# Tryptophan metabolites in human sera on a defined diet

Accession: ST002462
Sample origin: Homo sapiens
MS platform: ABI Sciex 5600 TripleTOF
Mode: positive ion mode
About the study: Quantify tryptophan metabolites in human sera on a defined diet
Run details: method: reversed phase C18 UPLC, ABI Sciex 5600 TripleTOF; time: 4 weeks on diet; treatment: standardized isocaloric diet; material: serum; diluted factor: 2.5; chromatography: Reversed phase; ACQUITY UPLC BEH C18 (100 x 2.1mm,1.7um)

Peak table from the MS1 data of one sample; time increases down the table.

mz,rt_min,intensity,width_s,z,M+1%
153.143,10.04,1.0e3,9,-,-
135.130,10.04,5.8e2,9,-,-
373.232,10.04,5.7e2,16,-,-
413.231,10.04,5.4e2,7,-,-
181.142,10.04,2.1e2,16,-,-
223.194,10.04,2.0e2,16,-,-
228.222,10.04,1.2e2,37,-,-
433.332,10.04,1.2e2,9,-,-
167.053,10.04,1.2e2,11,-,-
97.072,10.04,8.3e1,18,-,-
111.090,10.04,8.0e1,9,-,-
144.010,10.04,7.0e1,18,-,-
171.015,10.04,6.9e1,37,-,-
329.233,10.08,7.1e2,21,-,-
373.267,10.08,2.7e2,7,-,-
270.309,10.08,2.1e2,21,-,-
261.161,10.08,1.7e2,28,-,-
218.134,10.08,1.6e2,14,-,-
413.268,10.08,1.5e2,18,-,-
145.969,10.08,1.5e2,39,-,-
163.091,10.08,1.5e2,25,-,-
221.138,10.08,1.5e2,18,-,-
181.104,10.08,1.3e2,18,-,-
170.135,10.08,1.2e2,37,-,-
87.949,10.08,1.2e2,28,-,-
368.286,10.08,9.8e1,14,-,-
153.072,10.08,9.4e1,28,-,-
183.096,10.08,9.2e1,32,-,-
138.001,10.08,9.0e1,23,-,-
111.054,10.08,7.4e1,48,-,-
83.946,10.08,7.0e1,37,-,-
299.174,10.12,8.1e2,21,-,-
353.323,10.12,5.0e2,9,-,-
84.003,10.12,2.8e2,83,-,-
97.974,10.12,2.7e2,30,-,-
194.138,10.12,2.6e2,113,-,-
241.279,10.12,2.3e2,18,-,-
70.996,10.12,1.5e2,90,-,-
336.171,10.12,1.2e2,37,-,-
285.166,10.12,1.1e2,21,-,-
53.847,10.12,1.0e2,161,-,-
59.053,10.12,9.0e1,46,-,-
158.133,10.12,8.2e1,30,-,-
217.884,10.12,7.9e1,16,-,-
102.963,10.12,7.7e1,41,-,-
141.107,10.12,7.4e1,14,-,-
141.081,10.12,6.4e1,16,-,-
179.125,10.16,2.3e2,18,-,-
117.970,10.16,2.1e2,34,-,-
188.075,10.16,2.0e2,14,-,-
131.981,10.16,1.7e2,18,-,-
94.073,10.16,1.2e2,57,-,-
108.971,10.16,9.4e1,32,-,-
154.983,10.16,9.0e1,16,-,-
273.141,10.16,9.0e1,14,-,-
155.122,10.20,3.0e2,32,-,-
172.151,10.20,2.9e2,25,-,-
222.172,10.20,1.7e2,44,-,-
477.366,10.20,1.2e2,14,-,-
195.122,10.20,1.1e2,23,-,-
167.089,10.20,1.0e2,30,-,-
172.010,10.20,9.1e1,37,-,-
152.086,10.20,8.6e1,41,-,-
187.117,10.20,8.5e1,37,-,-
184.905,10.20,8.3e1,14,-,-
319.241,10.24,9.8e2,12,-,-
267.153,10.24,4.9e2,16,-,-
128.982,10.24,4.8e2,11,-,-
101.948,10.24,4.2e2,11,-,-
187.083,10.24,4.1e2,18,-,-
239.117,10.24,3.8e2,41,-,-
97.963,10.24,3.7e2,18,-,-
207.161,10.24,3.3e2,11,-,-
413.316,10.24,2.8e2,21,-,-
355.215,10.24,2.6e2,14,-,-
125.976,10.24,2.0e2,34,-,-
110.970,10.24,1.8e2,34,-,-
169.103,10.24,1.8e2,34,-,-
353.357,10.24,1.8e2,34,-,-
310.273,10.24,1.6e2,18,-,-
218.952,10.24,1.0e2,16,-,-
180.121,10.24,9.4e1,34,-,-
101.067,10.24,9.4e1,12,-,-
327.217,10.31,9.1e2,12,-,-
295.187,10.31,8.3e2,21,1,28
255.189,10.31,6.0e2,25,-,-
151.090,10.31,3.5e2,21,-,-
293.171,10.31,2.0e2,41,-,-
297.166,10.31,1.9e2,11,-,-
387.282,10.31,1.0e2,30,-,-
273.201,10.35,4.1e2,23,-,-
287.220,10.35,2.1e2,14,-,-
221.141,10.35,1.2e2,28,-,-
269.166,10.35,8.9e1,18,-,-
383.339,10.43,1.0e3,16,-,-
215.152,10.43,6.7e2,9,-,-
317.251,10.43,3.5e2,14,-,-
334.275,10.43,3.4e2,32,-,-
158.016,10.43,1.9e2,14,-,-
276.265,10.43,1.6e2,23,-,-
367.220,10.43,1.0e2,39,-,-
179.162,10.47,9.7e2,11,-,-
254.202,10.47,9.4e2,14,-,-
161.148,10.47,6.7e2,11,-,-
265.172,10.47,2.0e2,23,-,-
163.128,10.47,1.8e2,14,-,-
95.093,10.47,1.7e2,32,-,-
182.981,10.47,1.3e2,34,-,-
137.145,10.47,1.0e2,9,-,-
135.129,10.47,1.0e2,11,-,-
138.001,10.47,8.1e1,23,-,-
102.022,10.47,6.0e1,23,-,-
417.298,10.50,3.1e2,14,-,-
114.981,10.50,2.8e2,21,-,-
291.192,10.50,1.4e2,64,-,-
133.113,10.50,8.1e1,16,-,-
123.109,10.58,1.0e2,21,-,-
144.080,10.58,7.8e1,18,-,-
173.097,10.66,3.0e2,25,-,-
110.018,10.66,9.2e1,23,-,-
281.169,10.66,7.7e1,21,-,-
140.001,10.66,7.6e1,16,-,-
124.977,10.70,1.1e3,9,-,-
321.206,10.70,8.5e2,16,-,-
117.945,10.70,8.4e2,11,-,-
145.944,10.70,6.7e2,11,-,-
115.974,10.70,6.6e2,9,-,-
128.963,10.70,4.2e2,11,-,-
186.976,10.70,4.0e2,21,-,-
373.320,10.70,4.0e2,14,-,-
100.965,10.70,3.9e2,21,-,-
413.269,10.70,3.1e2,21,-,-
241.281,10.70,3.0e2,9,-,-
209.141,10.70,2.7e2,16,-,-
339.308,10.70,2.3e2,18,-,-
123.066,10.70,2.2e2,21,-,-
142.980,10.70,2.0e2,7,-,-
239.155,10.70,2.0e2,14,-,-
138.991,10.70,1.9e2,7,-,-
153.143,10.70,1.8e2,16,-,-
185.137,10.70,1.6e2,21,-,-
110.970,10.70,1.6e2,18,-,-
126.066,10.70,1.6e2,16,-,-
85.948,10.70,1.3e2,21,-,-
258.916,10.70,1.3e2,57,-,-
225.985,10.70,1.3e2,30,-,-
171.096,10.70,1.3e2,18,-,-
110.069,10.70,1.3e2,21,-,-
132.015,10.70,1.0e2,14,-,-
167.933,10.70,1.0e2,44,-,-
98.992,10.70,7.8e1,21,-,-
172.151,10.73,6.5e2,18,-,-
155.122,10.73,4.7e2,11,-,-
261.140,10.73,3.4e2,25,-,-
325.240,10.73,2.0e2,21,-,-
197.139,10.73,1.7e2,57,-,-
306.238,10.73,1.5e2,21,-,-
335.266,10.73,1.4e2,21,-,-
153.106,10.81,5.7e2,14,-,-
107.095,10.81,5.5e2,14,-,-
143.120,10.81,3.9e2,9,-,-
251.153,10.81,1.7e2,21,-,-
93.077,10.81,1.4e2,18,-,-
81.076,10.81,1.3e2,41,-,-
353.237,10.85,1.0e3,16,-,-
314.181,10.85,5.7e2,16,-,-
305.195,10.89,3.1e2,30,-,-
301.179,10.89,2.1e2,14,-,-
111.090,10.89,7.9e1,39,-,-
69.998,10.93,3.2e2,34,-,-
177.143,10.93,5.9e1,16,-,-
124.976,10.96,8.8e2,30,-,-
369.233,10.96,8.4e2,25,-,-
455.283,10.96,8.1e2,21,-,-
115.974,10.96,6.7e2,9,-,-
397.271,10.96,5.4e2,21,-,-
236.965,10.96,5.1e2,7,-,-
350.275,10.96,3.7e2,25,-,-
373.265,10.96,3.6e2,18,-,-
271.184,10.96,3.4e2,9,-,-
300.179,10.96,3.3e2,23,-,-
371.361,10.96,3.3e2,76,-,-
190.953,10.96,3.3e2,30,-,-
253.209,10.96,3.0e2,11,-,-
210.132,10.96,2.6e2,16,-,-
139.124,10.96,2.4e2,34,-,-
163.127,10.96,2.4e2,9,-,-
149.107,10.96,2.1e2,34,-,-
128.982,10.96,1.9e2,21,-,-
261.164,10.96,1.8e2,14,-,-
323.222,10.96,1.7e2,32,-,-
239.264,10.96,1.7e2,25,-,-
157.100,10.96,1.6e2,23,-,-
234.008,10.96,1.3e2,14,-,-
118.133,10.96,1.1e2,39,-,-
149.147,10.96,1.0e2,21,-,-
110.970,10.96,9.4e1,32,-,-
167.934,10.96,9.2e1,25,-,-
215.151,11.00,1.1e3,11,-,-
407.340,11.00,9.6e2,14,-,-
